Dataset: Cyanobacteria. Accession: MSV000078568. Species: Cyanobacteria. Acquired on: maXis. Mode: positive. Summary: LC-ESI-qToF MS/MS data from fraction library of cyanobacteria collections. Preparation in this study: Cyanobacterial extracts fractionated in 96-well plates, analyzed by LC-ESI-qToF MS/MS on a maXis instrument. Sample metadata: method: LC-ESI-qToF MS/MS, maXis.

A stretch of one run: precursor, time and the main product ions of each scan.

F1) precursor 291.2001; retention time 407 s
medium [10-40%]	99.100, 108.055, 119.081, 133.070, 135.079, 144.098, 144.895, 158.121, 159.119, 161.134, 162.102, 163.110, 167.914, 179.152, 193.123, 213.133, 221.118, 223.091, 247.191, 273.218, 275.125, 275.182, 289.060, 289.178, 289.211, 289.312
strong [>40%]	149.022, 160.132, 165.088, 175.110, 212.091, 220.947, 228.155, 235.043, 274.171, 289.122

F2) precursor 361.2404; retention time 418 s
weak [<10%]	121.059, 163.077, 192.110, 235.122, 253.074, 254.072, 261.148, 262.144, 275.161, 277.902, 282.867, 284.327, 302.141, 323.202
medium [10-40%]	286.304
strong [>40%]	359.217

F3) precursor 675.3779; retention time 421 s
weak [<10%]	103.066, 156.977, 193.963, 194.937, 200.952, 215.102, 226.943, 241.795, 270.045, 280.263, 343.171, 345.247, 349.132, 354.879, 358.857, 361.240, 399.848, 404.911, 451.833, 536.865, 572.781, 609.756, 625.445, 642.690, 652.384, 673.393
medium [10-40%]	350.178, 351.202, 359.226
strong [>40%]	349.174

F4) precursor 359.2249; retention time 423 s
strong [>40%]	119.083, 140.141, 145.078, 158.966, 183.171, 199.097, 205.066, 220.932, 227.029, 237.819, 243.103, 251.128, 254.869, 276.934, 282.898, 284.292, 284.333, 285.330, 288.923, 295.122, 302.301, 320.859, 322.348, 324.223, 332.275, 343.248, 345.383, 356.392, 357.139, 357.204, 357.238

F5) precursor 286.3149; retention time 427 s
weak [<10%]	95.088, 109.100, 111.120, 129.130, 144.063, 158.114, 161.137, 171.115, 175.079, 176.981, 199.904, 201.093, 207.115, 227.225, 233.225, 252.088, 253.192, 257.268, 261.805, 264.052, 268.338, 268.912, 284.179, 284.232
medium [10-40%]	121.902, 220.930, 268.303, 284.297
strong [>40%]	284.329

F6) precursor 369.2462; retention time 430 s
strong [>40%]	133.081, 136.146, 201.161, 217.147, 221.936, 227.150, 258.102, 273.945, 280.140, 280.170, 281.270, 287.901, 301.129, 305.173, 305.246, 312.206, 313.032, 322.084, 322.112, 327.192, 328.069, 330.127, 332.232, 354.359, 355.168, 363.362, 363.897, 367.147, 367.189, 367.221

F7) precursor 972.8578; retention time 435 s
weak [<10%]	182.010, 257.949, 427.960, 464.935, 494.564, 495.916, 501.911, 502.908
medium [10-40%]	422.958, 424.956, 426.955, 458.937, 460.935, 462.932, 494.914, 497.918, 499.912, 500.906
strong [>40%]	496.913, 498.909

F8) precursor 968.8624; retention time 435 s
weak [<10%]	182.008, 183.994, 219.975, 257.945, 365.004, 400.970, 402.979, 423.963, 425.954, 426.963, 436.958, 461.938, 464.930, 497.973, 713.968, 968.875
medium [10-40%]	422.959, 424.961, 458.938, 460.934, 462.932, 495.918, 497.914, 500.912
strong [>40%]	494.915, 496.912, 498.908

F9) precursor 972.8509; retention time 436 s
weak [<10%]	180.062, 182.012, 183.998, 257.944, 312.691, 338.999, 365.011, 400.976, 402.980, 404.971, 423.959, 428.952, 438.952, 440.953, 463.939, 466.918, 495.918, 501.906, 503.898
medium [10-40%]	422.959, 425.959, 426.958, 458.935, 460.934, 462.932, 464.929, 497.911, 499.910, 500.906, 502.909
strong [>40%]	424.957, 494.916, 496.913, 498.910

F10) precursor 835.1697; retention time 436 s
weak [<10%]	78.920, 90.974, 132.944, 132.971, 179.062, 226.950, 257.948, 288.912, 292.989, 351.039, 357.896, 360.227, 360.779, 361.336, 362.187, 363.039, 364.888, 365.138, 375.284, 389.277, 393.829, 411.219, 413.219, 430.915, 497.853, 560.878, 619.724, 701.245, 831.531, 832.484
medium [10-40%]	361.174, 362.236, 502.902
strong [>40%]	361.233

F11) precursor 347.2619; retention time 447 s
medium [10-40%]	345.153
strong [>40%]	121.103, 134.024, 138.099, 147.079, 149.096, 158.986, 198.962, 199.144, 235.067, 272.290, 286.312, 287.307, 293.220, 304.155, 304.891, 329.281, 344.229, 345.068, 345.235, 345.334

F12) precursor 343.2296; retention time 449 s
strong [>40%]	121.061, 122.068, 123.113, 136.027, 153.020, 153.160, 163.077, 174.137, 179.947, 187.915, 203.067, 206.188, 207.135, 215.104, 219.001, 240.231, 252.163, 264.138, 277.149, 295.149, 301.140, 303.125, 313.187, 318.969, 338.178, 340.344, 341.131, 341.180, 341.265

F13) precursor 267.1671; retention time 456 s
weak [<10%]	109.100, 117.085, 133.097, 135.119, 149.055, 149.094, 151.145, 154.961, 159.129, 187.166, 189.085, 190.088, 191.176, 193.198, 206.125, 225.873, 234.235, 247.224, 265.141, 267.165
medium [10-40%]	211.206
strong [>40%]	229.214

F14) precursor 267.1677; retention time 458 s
weak [<10%]	111.115, 117.091, 123.115, 131.110, 143.104, 147.089, 153.124, 153.989, 162.918, 181.154, 211.139, 222.874, 249.226, 265.148
medium [10-40%]	211.203, 247.224
strong [>40%]	229.216

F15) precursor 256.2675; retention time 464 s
strong [>40%]	103.904, 110.113, 111.113, 125.095, 146.924, 156.135, 164.175, 174.894, 189.162, 199.063, 207.069, 207.169, 211.199, 217.097, 218.904, 223.207, 227.062, 237.153, 239.202, 254.285

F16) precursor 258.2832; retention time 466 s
medium [10-40%]	97.101, 123.113, 127.111, 133.035, 137.092, 139.111, 156.890, 161.126, 166.175, 189.084, 196.923, 207.177, 221.192, 238.181, 239.150, 256.158
strong [>40%]	256.262

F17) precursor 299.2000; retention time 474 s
strong [>40%]	98.102, 118.086, 125.138, 147.115, 149.130, 157.119, 168.144, 175.147, 184.888, 223.094, 235.150, 237.216, 238.224, 239.232, 241.226, 242.114, 252.245, 256.228, 257.248, 258.249, 258.271, 263.266, 275.254, 279.231, 283.172, 295.187, 296.893, 297.081, 297.158, 297.246, 297.293, 297.333

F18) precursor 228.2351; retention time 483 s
medium [10-40%]	143.954
strong [>40%]	132.960, 144.001, 144.137, 145.923, 161.974, 164.943, 166.101, 169.888, 181.947, 184.112, 184.969, 184.991, 186.954, 197.133, 206.957, 210.224, 212.135, 212.947

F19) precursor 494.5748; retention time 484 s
medium [10-40%]	288.923, 356.905
strong [>40%]	97.038, 120.910, 133.082, 226.942, 242.281, 270.313, 275.126, 286.249, 294.931, 314.150, 325.203, 360.247, 360.980, 362.441, 362.930, 382.825, 382.880, 437.227, 439.235, 453.024, 474.318, 492.205

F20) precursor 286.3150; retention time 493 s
medium [10-40%]	67.053, 116.103, 118.119, 123.115, 129.091, 138.099, 165.184, 182.081, 185.820, 189.157, 202.815, 208.170, 220.932, 226.221, 228.226, 238.956, 251.108, 261.238, 268.262, 268.301, 269.303, 275.029
strong [>40%]	144.099, 207.170, 225.216, 243.229, 244.234, 253.210, 284.293, 284.327

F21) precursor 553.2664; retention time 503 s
medium [10-40%]	156.073, 218.083, 225.221, 272.073, 291.148, 296.330, 298.860, 301.180, 307.221, 318.794, 352.136, 352.898, 356.151, 363.950, 420.174, 425.338, 465.133, 484.175, 485.285, 495.099, 501.260, 506.743, 547.486, 550.614, 551.233, 551.627
strong [>40%]	346.115, 419.186, 551.350

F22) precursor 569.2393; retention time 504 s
strong [>40%]	77.074, 158.962, 226.955, 231.950, 296.913, 301.167, 313.187, 323.170, 362.923, 363.923, 364.915, 372.270, 430.903, 432.954, 441.778, 491.845, 494.550, 498.896, 501.113, 503.330, 506.971, 522.723, 524.841, 534.060, 562.915, 566.297, 566.382, 567.282

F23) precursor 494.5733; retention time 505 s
medium [10-40%]	177.112, 185.888, 220.929, 232.979, 270.310, 271.315, 286.791, 288.925, 291.261, 304.968, 342.853, 354.257, 362.914, 362.948, 430.915, 438.241, 462.249, 491.373
strong [>40%]	226.952

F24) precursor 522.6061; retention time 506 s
strong [>40%]	226.949, 291.118, 298.310, 310.968, 333.989, 373.235, 416.896, 425.827, 482.143, 519.257, 519.313, 520.228, 520.577

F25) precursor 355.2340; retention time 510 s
medium [10-40%]	353.189
strong [>40%]	131.087, 134.999, 182.152, 217.062, 218.078, 220.932, 229.026, 230.891, 270.317, 275.162, 282.279, 288.919, 291.112, 313.286, 315.195, 317.177, 322.884, 331.299, 332.130, 338.343, 353.049, 353.262, 353.353

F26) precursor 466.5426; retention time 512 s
medium [10-40%]	226.955, 249.007, 262.920, 265.966, 330.907, 333.125, 343.381, 352.040, 379.192, 410.820, 420.204, 421.833, 463.217
strong [>40%]	218.872, 242.286, 327.928, 332.954, 348.390, 442.156, 463.280, 463.289, 463.782, 464.286, 464.303, 464.763

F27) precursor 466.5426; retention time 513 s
strong [>40%]	111.893, 193.068, 209.819, 212.973, 215.119, 218.160, 240.883, 242.284, 265.966, 270.314, 283.165, 284.178, 329.130, 331.919, 387.892, 399.213, 400.875, 416.271, 428.234, 435.742, 440.909, 443.164, 463.191, 463.297, 463.773, 464.190, 464.299

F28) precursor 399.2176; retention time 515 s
strong [>40%]	159.117, 173.128, 206.760, 251.058, 260.085, 262.920, 300.128, 308.856, 309.185, 315.004, 317.169, 329.238, 330.840, 338.962, 362.266, 397.174, 397.210, 397.253, 397.388

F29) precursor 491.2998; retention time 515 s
strong [>40%]	103.037, 150.939, 184.885, 195.939, 233.082, 235.144, 256.059, 257.878, 279.920, 288.918, 296.125, 307.186, 371.231, 407.148, 424.268, 424.895, 448.712, 473.255, 489.112, 489.271, 489.309, 491.307

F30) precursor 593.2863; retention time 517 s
medium [10-40%]	120.987, 194.931, 247.091, 281.116, 320.268, 320.863, 322.176, 354.898, 373.151, 393.924, 431.179, 445.803, 447.221, 451.211, 462.252, 467.368, 474.241, 476.743, 489.385, 490.998, 506.230, 509.156, 520.244, 526.295, 535.261, 548.698, 551.262, 565.273, 568.008, 591.266, 591.354, 591.465
strong [>40%]	461.229, 505.215, 533.250, 534.258

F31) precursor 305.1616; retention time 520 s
strong [>40%]	120.093, 121.013, 131.974, 133.099, 134.963, 151.042, 158.963, 172.164, 180.176, 195.100, 220.899, 231.171, 235.164, 242.057, 245.871, 256.935, 263.898, 267.099, 303.150, 303.377

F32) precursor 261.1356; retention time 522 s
medium [10-40%]	130.083, 130.966, 139.035, 139.108, 144.979, 167.981, 220.131, 245.872, 258.276, 259.083
strong [>40%]	259.284

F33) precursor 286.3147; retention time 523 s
medium [10-40%]	111.130, 111.145, 127.147, 163.108, 181.161, 189.159, 199.018, 204.138, 205.988, 211.211, 225.873, 227.203, 268.296, 271.152, 284.242, 284.335
strong [>40%]	207.176, 284.290

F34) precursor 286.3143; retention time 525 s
strong [>40%]	144.111, 184.123, 220.944, 243.255, 284.288, 284.329

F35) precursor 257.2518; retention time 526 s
medium [10-40%]	91.054, 107.085, 109.101, 111.081, 111.120, 135.137, 137.133, 163.145, 165.161, 167.142, 167.177, 174.111, 181.161, 189.167, 215.196, 215.882, 231.026, 237.227, 240.268
strong [>40%]	95.085, 103.075, 117.090, 121.102, 125.095, 131.107, 135.116, 139.109, 145.122, 149.134, 159.138, 173.150, 187.168, 195.173, 201.182, 219.210, 239.231

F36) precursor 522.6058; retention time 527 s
strong [>40%]	176.026, 185.064, 264.132, 270.281, 271.315, 295.149, 331.213, 337.253, 367.425, 378.855, 393.194, 455.309, 481.317, 482.383, 503.304, 504.434, 506.534, 506.752, 519.806, 520.576

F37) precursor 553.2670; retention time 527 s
weak [<10%]	120.089, 200.120, 225.034, 236.887, 250.815, 255.101, 257.247, 258.258, 270.274, 276.223, 286.312, 294.224, 295.196, 296.219, 296.269, 298.730, 303.233, 326.985, 331.211, 332.228, 355.062, 371.096, 404.342, 404.839, 405.343, 405.860, 413.846, 414.349, 415.358, 520.424, 520.483
medium [10-40%]	313.203, 413.351, 551.357, 551.432
strong [>40%]	301.209

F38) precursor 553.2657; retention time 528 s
weak [<10%]	114.928, 208.998, 257.246, 284.302, 286.311, 295.153, 296.193, 297.076, 302.213, 313.206, 314.202, 331.224, 340.154, 355.072, 372.094, 404.826, 404.862, 408.829, 413.338, 467.200, 551.260, 551.451
medium [10-40%]	276.217, 295.194, 551.351
strong [>40%]	301.209

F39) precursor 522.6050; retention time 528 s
strong [>40%]	90.978, 207.029, 237.135, 245.105, 251.077, 256.081, 265.113, 270.294, 270.316, 372.305, 425.335, 429.338, 452.155, 479.250, 498.484, 519.325, 520.355, 520.414, 520.589

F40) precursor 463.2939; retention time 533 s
medium [10-40%]	52.932, 141.126, 196.952, 226.954, 242.276, 242.304, 243.296, 335.324, 393.215, 460.298
strong [>40%]	463.297
